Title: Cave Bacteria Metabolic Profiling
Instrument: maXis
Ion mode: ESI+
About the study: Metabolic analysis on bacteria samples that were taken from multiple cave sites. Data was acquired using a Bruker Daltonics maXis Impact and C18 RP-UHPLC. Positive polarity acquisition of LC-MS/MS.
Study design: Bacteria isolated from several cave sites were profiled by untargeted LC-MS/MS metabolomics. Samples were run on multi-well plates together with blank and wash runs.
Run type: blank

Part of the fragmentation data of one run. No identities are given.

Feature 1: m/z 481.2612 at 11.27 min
(138.081,59), (147.117,62), (147.151,51), (158.958,56), (161.838,49), (165.129,43), (172.101,104), (184.898,66), (198.969,55), (204.048,55), (220.215,43), (254.093,55), (276.878,45), (284.806,62), (286.823,55), (301.208,41), (346.844,49), (373.361,41), (400.016,51), (435.351,48), (479.239,50), (481.261,999)

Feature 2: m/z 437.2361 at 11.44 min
(96.921,60), (155.033,59), (158.085,84), (172.101,64), (173.009,60), (177.004,80), (182.891,71), (204.062,72), (206.038,67), (209.131,73), (211.099,73), (212.085,67), (217.084,73), (252.864,70), (260.895,82), (280.795,67), (292.102,65), (298.860,61), (301.153,80), (331.785,61), (389.773,60), (437.237,999)

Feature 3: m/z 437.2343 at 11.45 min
(91.055,60), (112.048,65), (123.076,65), (136.062,81), (140.003,69), (140.072,68), (158.079,61), (159.018,58), (184.887,110), (186.978,69), (221.077,58), (241.983,65), (260.940,61), (262.902,68), (280.162,59), (293.922,66), (296.932,62), (305.817,61), (322.773,62), (338.071,59), (376.074,61), (437.234,999)

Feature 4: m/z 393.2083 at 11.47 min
(112.080,90), (116.983,90), (125.872,88), (140.993,93), (145.013,101), (146.961,87), (149.026,111), (152.966,82), (156.994,90), (159.000,93), (177.003,80), (229.083,93), (241.063,84), (258.113,84), (281.095,84), (308.863,88), (325.138,96), (331.184,139), (333.191,93), (342.155,97), (373.807,88), (393.211,999)

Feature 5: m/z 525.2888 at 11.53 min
(77.926,61), (158.025,55), (172.099,67), (181.033,62), (184.891,108), (190.902,66), (212.088,57), (231.083,74), (285.814,54), (307.175,66), (307.238,61), (308.078,57), (315.823,61), (356.721,92), (369.000,67), (396.189,57), (404.062,70), (416.138,62), (444.818,60), (479.128,56), (523.265,75), (525.290,999)

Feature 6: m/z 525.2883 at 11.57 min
(108.004,80), (148.982,75), (172.098,77), (179.003,80), (184.887,120), (196.234,79), (211.139,75), (214.046,72), (221.024,93), (252.877,91), (264.730,76), (285.065,71), (290.968,72), (308.944,77), (336.155,83), (349.838,77), (366.933,76), (367.820,71), (403.985,92), (415.963,77), (523.273,72), (525.288,999)

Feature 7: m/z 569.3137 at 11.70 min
(121.101,82), (122.090,91), (162.909,84), (209.151,87), (211.148,84), (218.918,106), (226.957,140), (251.138,97), (254.098,86), (337.110,101), (339.875,92), (343.830,89), (343.881,108), (350.820,120), (374.157,99), (406.919,82), (409.312,91), (422.654,132), (432.762,86), (509.023,96), (534.975,127), (569.313,999)

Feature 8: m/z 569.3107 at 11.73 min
(141.109,123), (150.103,121), (158.087,117), (158.983,115), (164.920,130), (198.084,102), (225.079,102), (226.957,134), (244.933,97), (246.073,113), (247.000,110), (266.051,106), (268.876,102), (304.852,102), (307.157,97), (337.107,97), (338.097,113), (365.825,97), (392.249,138), (454.812,104), (509.225,100), (569.314,999)

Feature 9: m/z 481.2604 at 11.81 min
(109.072,75), (158.988,63), (180.069,77), (197.050,65), (197.128,62), (210.983,70), (215.016,69), (220.908,74), (249.007,63), (253.092,77), (287.132,61), (299.111,62), (301.039,70), (337.118,77), (341.942,70), (363.908,74), (385.109,63), (409.425,62), (413.796,75), (424.295,64), (459.347,62), (481.261,999)

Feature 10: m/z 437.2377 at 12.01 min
(98.106,132), (111.049,106), (111.080,105), (115.958,117), (151.039,156), (158.085,109), (164.831,105), (165.104,132), (170.008,115), (172.856,123), (173.009,132), (201.882,112), (204.871,159), (211.152,100), (220.947,109), (249.044,100), (279.880,111), (282.879,144), (301.143,108), (328.772,105), (395.785,184), (437.235,999)

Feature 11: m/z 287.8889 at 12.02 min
(93.919,107), (116.979,110), (146.944,113), (162.879,167), (167.068,107), (172.862,274), (174.900,144), (180.888,264), (188.913,133), (189.873,167), (190.872,999), (197.892,110), (198.871,157), (198.894,117), (200.867,330), (204.882,112), (207.886,112), (208.883,756), (214.879,159), (218.875,227), (226.893,353), (282.883,162)

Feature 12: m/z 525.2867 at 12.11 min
(110.071,195), (115.962,92), (194.980,88), (210.118,98), (222.910,91), (226.905,92), (230.892,149), (235.101,88), (238.903,88), (241.913,91), (251.996,88), (280.795,110), (289.796,88), (303.147,98), (313.214,88), (317.071,89), (318.346,94), (355.190,89), (375.908,91), (400.195,96), (491.793,102), (525.289,999)

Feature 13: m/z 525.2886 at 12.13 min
(197.140,85), (245.961,135), (248.868,83), (264.171,87), (268.913,92), (280.952,87), (282.113,109), (284.887,92), (328.200,87), (333.156,87), (347.190,95), (352.170,95), (354.753,94), (383.762,98), (398.769,86), (406.739,85), (421.712,89), (432.197,94), (437.262,89), (439.185,85), (522.158,86), (525.289,999)

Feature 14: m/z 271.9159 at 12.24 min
(98.992,117), (110.073,119), (112.083,122), (129.000,137), (129.070,116), (141.918,124), (146.905,138), (156.889,387), (158.929,213), (167.040,125), (174.900,999), (175.083,116), (176.900,174), (191.947,114), (192.908,182), (205.114,112), (208.907,111), (210.924,182), (214.918,111), (235.067,116), (250.936,119), (252.081,111)

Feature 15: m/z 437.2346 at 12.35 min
(129.101,229), (133.037,158), (136.072,174), (140.920,196), (147.114,156), (170.924,152), (201.126,156), (208.100,163), (214.918,189), (224.933,150), (268.156,216), (274.160,152), (300.908,154), (312.785,169), (339.235,165), (355.812,152), (359.934,152), (364.876,167), (365.818,158), (391.702,152), (414.237,189), (437.235,999)

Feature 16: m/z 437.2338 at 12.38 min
(110.075,165), (120.056,125), (129.084,121), (130.086,167), (134.047,97), (136.074,159), (141.097,105), (157.131,118), (158.089,106), (171.067,103), (182.026,97), (191.130,108), (214.916,190), (224.134,117), (284.142,114), (301.108,102), (319.013,100), (334.168,112), (342.828,111), (348.018,124), (357.877,108), (437.234,999)

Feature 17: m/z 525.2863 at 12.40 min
(156.074,122), (167.086,113), (171.150,130), (174.905,123), (213.086,112), (214.918,181), (221.006,128), (230.887,117), (245.079,168), (250.932,155), (260.160,113), (328.336,122), (347.133,118), (369.190,122), (426.139,128), (426.870,216), (448.303,113), (478.022,115), (478.153,133), (486.228,130), (521.285,115), (525.288,999)

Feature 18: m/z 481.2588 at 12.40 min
(110.070,135), (120.078,115), (129.106,182), (130.064,133), (208.882,113), (228.903,135), (230.888,184), (266.051,113), (306.137,125), (307.143,128), (313.203,113), (316.788,120), (318.768,112), (333.935,140), (362.803,150), (387.813,113), (390.814,123), (437.215,122), (440.275,128), (446.907,128), (473.020,123), (481.262,999)

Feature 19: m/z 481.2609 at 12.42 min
(110.070,136), (129.073,100), (129.103,175), (148.059,113), (156.882,131), (171.030,106), (176.074,112), (181.137,123), (186.924,105), (226.113,105), (235.146,112), (246.160,140), (273.137,103), (312.208,106), (334.866,110), (350.212,106), (366.792,150), (379.911,102), (381.703,102), (402.356,109), (434.837,102), (481.264,999)

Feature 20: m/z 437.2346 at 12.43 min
(101.062,154), (120.080,393), (141.064,241), (166.099,186), (202.094,164), (214.122,164), (225.139,164), (226.121,181), (234.957,181), (244.165,297), (248.896,237), (250.943,196), (259.136,177), (278.100,158), (282.880,169), (283.101,158), (287.961,162), (301.160,216), (308.807,248), (310.767,171), (386.902,171), (437.235,999)

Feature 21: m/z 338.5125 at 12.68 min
(110.072,999), (111.078,136), (115.090,134), (129.101,329), (139.126,142), (141.994,133), (147.114,208), (155.167,116), (182.114,135), (195.114,145), (205.096,134), (217.130,156), (226.125,136), (227.008,114), (240.131,210), (244.164,353), (248.152,141), (249.132,158), (253.061,178), (269.064,134), (271.076,206), (285.115,134)

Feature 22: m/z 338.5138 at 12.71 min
(93.045,150), (110.072,999), (110.095,139), (112.086,134), (129.101,325), (130.086,190), (141.995,129), (147.113,221), (155.093,144), (184.106,142), (201.860,123), (208.999,185), (213.083,117), (217.137,216), (226.155,118), (244.166,592), (248.152,139), (249.029,133), (271.076,245), (272.075,142), (289.103,139), (314.207,131)

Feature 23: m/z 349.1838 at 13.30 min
(95.059,153), (106.028,147), (112.088,177), (116.972,151), (179.094,149), (183.042,151), (183.096,141), (203.005,138), (203.130,151), (206.986,224), (232.036,158), (233.039,158), (241.022,185), (257.756,138), (263.046,166), (267.078,243), (272.753,141), (285.095,324), (301.047,138), (319.101,143), (320.838,164), (349.184,999)

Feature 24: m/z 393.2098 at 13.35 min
(108.979,55), (110.071,75), (162.104,53), (191.111,60), (205.146,55), (215.051,53), (234.994,56), (279.869,56), (285.089,104), (299.173,66), (302.079,53), (307.165,53), (309.150,56), (311.165,101), (325.849,56), (329.080,65), (329.176,91), (340.019,56), (347.185,60), (372.851,67), (380.183,60), (393.209,999)

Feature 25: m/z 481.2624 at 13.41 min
(110.072,20), (129.102,23), (171.114,21), (172.092,27), (203.158,19), (231.068,17), (231.788,16), (264.191,16), (280.812,21), (304.121,22), (305.040,18), (312.680,16), (347.975,16), (351.216,18), (355.130,19), (364.770,20), (380.439,17), (380.908,18), (456.196,16), (460.234,16), (475.194,16), (481.261,999)

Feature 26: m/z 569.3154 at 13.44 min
(103.062,17), (114.965,19), (140.070,15), (142.122,15), (148.064,15), (169.133,15), (184.135,15), (197.124,19), (225.111,26), (261.101,15), (263.971,15), (313.204,22), (340.202,19), (344.144,15), (346.179,18), (399.448,19), (428.865,17), (447.471,17), (526.026,16), (560.525,16), (567.300,16), (569.315,999)

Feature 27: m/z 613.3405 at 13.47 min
(110.073,62), (133.084,53), (136.075,55), (175.113,54), (217.125,55), (222.092,61), (239.163,60), (287.079,56), (392.120,59), (396.885,68), (415.128,55), (420.259,57), (452.188,54), (471.060,72), (478.849,69), (479.881,66), (493.117,93), (495.419,59), (562.196,58), (574.022,57), (604.300,56), (613.340,999)

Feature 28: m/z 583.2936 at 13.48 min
(112.101,165), (129.102,182), (136.071,186), (186.119,160), (192.951,160), (201.069,154), (243.135,152), (284.183,175), (286.160,154), (300.078,148), (321.775,152), (357.992,156), (383.668,163), (390.794,173), (420.479,154), (465.434,148), (475.796,146), (500.062,152), (503.197,154), (509.409,148), (525.286,209), (583.291,999)

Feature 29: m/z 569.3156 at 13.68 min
(127.082,160), (134.071,160), (150.922,197), (153.017,160), (166.088,160), (197.124,176), (203.105,155), (217.120,232), (226.881,162), (302.155,152), (338.178,150), (360.738,160), (362.416,148), (396.422,174), (413.074,174), (415.031,155), (425.209,155), (442.523,150), (443.268,152), (529.542,160), (543.887,160), (569.313,999)

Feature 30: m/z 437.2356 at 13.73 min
(110.071,145), (136.073,82), (141.008,82), (141.064,116), (151.113,93), (172.096,85), (178.131,123), (182.008,82), (202.116,96), (211.972,83), (235.064,95), (236.013,83), (246.030,82), (254.149,82), (254.910,87), (261.141,82), (266.125,90), (298.057,92), (319.369,83), (320.016,87), (388.166,88), (437.235,999)

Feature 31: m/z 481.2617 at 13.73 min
(120.078,101), (129.102,153), (130.831,104), (138.131,107), (158.092,178), (172.096,152), (174.065,110), (186.109,101), (187.054,117), (194.082,106), (217.125,98), (230.883,104), (246.092,100), (268.168,115), (347.011,104), (389.809,110), (417.026,106), (419.143,118), (420.349,103), (435.911,103), (462.253,124), (481.262,999)

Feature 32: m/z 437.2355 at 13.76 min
(97.898,120), (110.071,118), (114.052,116), (132.094,126), (136.041,120), (141.935,135), (147.108,123), (220.144,116), (223.073,214), (225.097,171), (249.158,121), (255.025,143), (258.126,116), (273.939,120), (281.155,126), (291.026,140), (309.157,118), (364.231,120), (388.045,121), (392.947,136), (409.220,150), (437.235,999)

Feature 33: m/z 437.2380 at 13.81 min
(112.082,99), (117.093,117), (120.084,93), (130.094,117), (147.024,99), (148.064,117), (170.971,95), (172.097,157), (208.123,115), (217.137,108), (226.929,93), (241.153,95), (285.193,93), (307.364,106), (327.218,98), (328.200,99), (334.888,92), (352.424,108), (367.383,100), (368.077,119), (419.718,93), (437.236,999)

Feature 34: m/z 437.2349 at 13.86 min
(112.089,116), (120.054,82), (141.956,92), (156.078,84), (157.099,88), (178.052,85), (197.128,113), (201.978,87), (205.892,82), (226.154,85), (228.149,84), (259.084,87), (263.102,88), (269.046,92), (272.014,88), (284.964,88), (314.143,85), (337.176,84), (343.196,89), (371.225,87), (403.190,85), (437.234,999)

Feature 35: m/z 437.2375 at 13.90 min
(113.075,91), (114.094,91), (119.056,109), (155.087,112), (170.057,89), (177.109,92), (209.027,102), (217.135,97), (232.123,95), (238.011,106), (260.029,103), (261.998,100), (283.112,99), (289.072,94), (316.918,100), (324.945,89), (331.850,92), (351.094,94), (358.133,108), (400.127,91), (435.126,95), (437.235,999)

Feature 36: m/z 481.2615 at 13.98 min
(110.083,88), (120.078,76), (127.087,71), (147.079,78), (156.077,82), (157.084,77), (169.014,70), (184.057,71), (186.110,70), (194.076,93), (211.151,76), (213.085,74), (228.934,124), (239.065,80), (247.091,77), (275.095,71), (285.061,76), (332.177,77), (335.015,75), (376.098,76), (411.346,74), (481.262,999)

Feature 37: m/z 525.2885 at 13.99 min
(101.056,88), (125.071,92), (144.067,95), (147.118,86), (152.028,86), (159.090,86), (163.001,92), (172.100,155), (175.013,86), (178.132,99), (234.130,98), (252.138,95), (289.134,111), (296.258,86), (296.888,92), (364.914,88), (375.046,88), (382.225,120), (383.189,88), (421.822,99), (523.265,93), (525.288,999)

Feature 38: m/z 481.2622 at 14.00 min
(97.103,86), (156.084,89), (172.094,140), (173.112,88), (186.112,128), (231.038,84), (238.963,80), (243.123,82), (250.150,89), (254.103,121), (258.964,98), (265.147,89), (291.084,84), (298.119,86), (329.177,89), (340.191,84), (343.149,86), (384.946,89), (420.215,85), (421.100,84), (425.828,81), (481.262,999)

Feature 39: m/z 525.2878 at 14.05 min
(124.084,66), (134.034,80), (138.065,69), (144.052,60), (186.116,111), (197.126,69), (209.908,63), (256.984,62), (273.035,79), (301.143,62), (304.072,68), (307.043,64), (320.898,64), (326.097,61), (327.226,75), (334.936,65), (360.711,75), (367.855,62), (385.254,65), (476.295,64), (491.238,75), (525.287,999)

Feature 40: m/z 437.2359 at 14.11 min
(130.088,159), (141.067,85), (154.096,110), (158.085,84), (172.096,133), (173.106,87), (179.019,103), (194.195,123), (204.119,88), (210.075,107), (221.148,85), (263.087,103), (267.097,97), (271.071,113), (273.147,87), (285.122,93), (285.189,91), (293.197,97), (332.220,87), (401.062,90), (417.148,87), (437.234,999)

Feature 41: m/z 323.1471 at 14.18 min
(113.099,100), (144.086,89), (145.100,87), (149.007,84), (174.994,84), (177.022,86), (177.163,89), (212.053,124), (213.985,103), (226.005,83), (237.172,101), (244.887,86), (245.049,100), (251.121,446), (253.075,90), (256.070,109), (272.100,87), (275.161,109), (278.024,107), (285.176,84), (315.093,98), (323.148,999)

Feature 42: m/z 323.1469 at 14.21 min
(120.093,155), (120.988,121), (145.016,187), (153.017,112), (166.148,119), (167.084,130), (169.151,130), (179.054,123), (179.113,144), (191.045,121), (208.095,133), (221.781,151), (235.034,114), (240.151,167), (242.055,144), (251.124,859), (257.041,121), (260.180,128), (289.100,123), (321.144,119), (321.212,126), (323.149,999)

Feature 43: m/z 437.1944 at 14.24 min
(140.068,162), (152.873,184), (156.082,184), (172.101,220), (187.041,239), (200.006,200), (203.147,194), (212.091,197), (216.108,165), (226.139,175), (248.102,181), (249.109,184), (253.114,194), (276.056,191), (290.979,181), (300.726,178), (311.174,175), (315.061,262), (338.109,178), (403.822,188), (435.244,262), (437.194,999)

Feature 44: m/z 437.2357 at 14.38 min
(100.075,94), (130.088,79), (172.098,94), (200.056,80), (216.029,73), (223.142,70), (223.213,76), (247.125,67), (249.172,78), (251.113,79), (285.737,69), (303.120,73), (303.206,80), (305.926,67), (313.218,83), (347.063,74), (379.215,71), (381.165,75), (388.127,69), (399.134,67), (435.223,102), (437.234,999)

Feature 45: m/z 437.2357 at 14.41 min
(109.076,82), (140.067,101), (152.941,98), (158.083,94), (159.081,72), (162.998,76), (170.963,92), (172.099,75), (181.087,69), (211.105,90), (226.109,69), (252.890,77), (256.156,88), (273.022,105), (279.126,75), (282.043,77), (299.070,72), (315.304,79), (323.228,75), (345.284,72), (403.830,82), (437.236,999)

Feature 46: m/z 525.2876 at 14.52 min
(52.964,67), (149.028,81), (165.922,65), (183.106,65), (185.897,67), (234.970,75), (247.057,70), (254.099,70), (259.146,73), (272.162,74), (274.845,82), (300.230,68), (301.139,166), (338.306,69), (362.299,69), (370.024,65), (385.192,87), (389.860,90), (406.863,74), (458.215,69), (469.065,71), (525.289,999)

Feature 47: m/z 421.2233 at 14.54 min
(128.056,116), (146.985,96), (148.982,99), (156.097,83), (162.089,84), (171.031,83), (172.096,99), (180.109,81), (184.887,100), (185.008,100), (191.988,110), (205.895,91), (250.219,86), (263.245,84), (271.287,97), (281.936,88), (349.192,105), (361.232,104), (364.200,92), (364.280,94), (377.220,99), (421.220,999)

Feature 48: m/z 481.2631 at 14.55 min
(101.058,50), (103.889,51), (129.159,50), (131.088,59), (158.077,59), (172.098,252), (184.894,62), (235.064,58), (239.101,80), (246.083,49), (250.119,48), (251.132,57), (254.095,107), (259.203,55), (259.975,48), (277.213,52), (339.151,49), (363.287,50), (420.977,68), (421.221,71), (479.255,49), (481.262,999)

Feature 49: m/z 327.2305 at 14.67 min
(93.068,46), (99.040,65), (109.103,79), (110.107,70), (122.104,61), (136.120,54), (147.043,66), (161.104,75), (172.130,52), (185.059,55), (198.034,51), (208.086,64), (211.203,64), (233.905,48), (242.121,66), (281.199,49), (286.228,49), (310.309,51), (323.075,59), (325.211,114), (325.240,66), (327.231,999)

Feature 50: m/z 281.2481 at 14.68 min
(78.877,86), (102.068,69), (107.087,290), (121.029,302), (123.050,69), (131.086,66), (135.123,65), (139.112,66), (149.025,999), (149.099,76), (149.130,126), (150.028,261), (170.128,74), (177.168,69), (184.039,66), (184.878,69), (184.930,71), (190.071,71), (194.127,86), (210.101,71), (253.153,66), (279.176,80)

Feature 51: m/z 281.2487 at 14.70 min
(58.086,58), (93.068,62), (106.075,104), (111.087,74), (111.146,61), (121.029,116), (121.105,56), (123.973,66), (133.037,60), (133.127,65), (133.949,58), (137.103,84), (142.075,62), (148.949,87), (149.024,999), (149.128,57), (150.025,197), (182.098,57), (197.138,57), (206.218,80), (209.132,59), (230.866,57)

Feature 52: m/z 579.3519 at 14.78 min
(111.045,95), (117.836,85), (119.083,82), (133.088,75), (137.091,86), (172.098,142), (179.041,81), (180.918,78), (184.157,86), (184.886,75), (211.001,79), (220.115,82), (245.139,79), (247.167,83), (262.121,92), (362.220,86), (415.778,86), (493.239,161), (517.464,79), (531.420,76), (577.432,86), (579.348,999)

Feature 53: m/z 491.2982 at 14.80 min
(108.045,99), (111.060,95), (126.029,82), (139.042,90), (147.077,88), (155.809,91), (211.172,106), (219.090,91), (227.097,87), (245.099,87), (267.113,126), (285.267,82), (327.233,135), (365.163,110), (375.293,85), (407.189,85), (429.294,84), (431.302,91), (433.157,98), (456.409,101), (489.385,164), (491.300,999)

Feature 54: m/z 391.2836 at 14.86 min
(106.073,455), (121.027,470), (149.024,478), (155.100,375), (166.084,478), (177.139,419), (179.190,367), (205.126,367), (211.044,478), (238.076,463), (250.132,367), (251.047,411), (274.226,433), (303.224,485), (309.116,433), (321.166,382), (323.203,419), (327.265,404), (367.189,632), (373.166,382), (389.307,999), (389.350,463)

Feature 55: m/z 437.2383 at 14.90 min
(99.088,68), (107.080,70), (121.100,165), (146.016,72), (148.074,72), (149.098,76), (151.108,74), (163.148,82), (175.060,80), (186.115,79), (190.902,70), (201.166,71), (235.251,82), (259.037,75), (317.107,76), (319.068,99), (353.242,81), (357.318,85), (391.312,91), (422.022,76), (435.304,85), (437.238,999)

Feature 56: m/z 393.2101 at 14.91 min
(101.058,121), (107.086,126), (110.953,130), (129.121,141), (149.024,225), (155.145,123), (183.120,258), (208.012,123), (221.095,141), (249.218,128), (259.210,130), (275.280,143), (276.866,132), (287.201,143), (304.045,126), (340.221,146), (346.275,123), (347.216,146), (359.226,132), (391.281,315), (391.356,146), (393.212,999)

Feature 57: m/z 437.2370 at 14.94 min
(129.007,72), (133.099,76), (149.023,64), (158.060,78), (162.129,77), (165.976,91), (175.034,92), (189.162,72), (190.910,69), (193.164,98), (201.163,72), (202.101,69), (219.081,73), (233.227,66), (239.074,70), (283.132,82), (347.336,87), (349.346,72), (351.208,70), (359.184,80), (389.307,67), (437.236,999)

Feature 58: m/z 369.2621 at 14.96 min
(87.046,110), (96.093,115), (107.087,96), (108.111,113), (111.119,96), (135.118,94), (146.054,122), (163.909,94), (172.096,101), (175.142,96), (176.150,115), (182.161,103), (188.824,99), (194.077,94), (199.966,103), (211.123,96), (228.015,98), (267.188,98), (277.041,96), (309.155,94), (327.229,94), (369.262,999)

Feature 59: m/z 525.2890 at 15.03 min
(107.969,92), (115.086,120), (145.099,101), (184.895,176), (206.884,117), (230.111,78), (279.292,118), (285.814,109), (304.214,90), (327.229,85), (345.166,75), (347.816,96), (351.361,73), (391.011,87), (411.439,84), (415.060,92), (479.328,75), (522.600,172), (522.994,89), (523.294,101), (523.601,121), (525.287,999)

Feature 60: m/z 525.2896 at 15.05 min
(96.091,81), (97.900,82), (107.047,90), (114.014,97), (126.029,88), (184.890,156), (190.902,87), (212.204,87), (220.062,88), (240.088,165), (249.114,87), (252.878,90), (255.931,87), (275.244,79), (282.815,81), (301.141,114), (325.233,81), (346.791,93), (350.104,81), (519.850,93), (523.597,130), (525.288,999)
